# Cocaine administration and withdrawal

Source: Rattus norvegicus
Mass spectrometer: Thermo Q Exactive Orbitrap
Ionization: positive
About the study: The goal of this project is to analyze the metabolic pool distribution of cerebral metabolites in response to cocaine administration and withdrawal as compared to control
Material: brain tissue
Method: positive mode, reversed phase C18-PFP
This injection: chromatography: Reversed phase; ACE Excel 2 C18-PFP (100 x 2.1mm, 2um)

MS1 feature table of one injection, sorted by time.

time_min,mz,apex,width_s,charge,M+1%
1.08,520.5,2.7e4,3,-,-
1.08,844.4,2.7e4,2,-,-
1.08,178.1,2.6e4,2,-,-
1.09,176.2,1.2e5,2,-,-
1.09,352.9,9.3e4,2,1,28
1.09,933.0,7.2e4,2,-,-
1.09,673.7,5.7e4,2,1,32
1.09,849.3,4.9e4,2,-,-
1.09,260.9,4.4e4,2,-,-
1.09,839.1,4.1e4,2,-,-
1.09,201.0,3.5e4,4,-,-
1.09,369.6,2.8e4,2,-,-
1.09,840.2,9.8e4,2,-,-
1.09,925.0,5.6e4,2,1,38
1.09,916.7,5.2e4,2,1,41
1.09,671.2,4.7e4,3,-,-
1.09,981.0,4.3e4,2,-,-
1.09,923.9,3.4e4,2,-,-
1.09,848.6,3.0e4,3,-,-
1.10,656.4,1.1e5,1,1,15
1.10,107.2,6.6e4,2,-,-
1.10,136.2,4.8e4,2,-,-
1.10,487.8,4.7e4,3,-,-
1.10,916.3,4.1e4,2,1,45
1.10,320.6,3.7e4,1,-,-
1.10,908.9,3.4e4,4,-,-
1.10,992.6,1.1e5,3,1,84
1.10,908.5,6.7e4,3,1,29
1.10,824.3,4.2e4,2,1,42
1.10,327.7,3.8e4,3,1,32
1.10,214.0,3.0e4,3,-,-
1.10,907.6,2.9e4,3,-,-
1.11,485.2,8.9e4,2,-,-
1.11,983.5,6.4e4,2,1,86
1.11,982.5,5.5e4,2,-,-
1.11,823.3,3.9e4,1,-,-
1.11,653.5,3.7e4,2,-,-
1.11,989.2,3.6e4,2,-,-
1.11,900.5,2.8e4,2,-,-
1.12,485.7,6.1e4,2,1,32
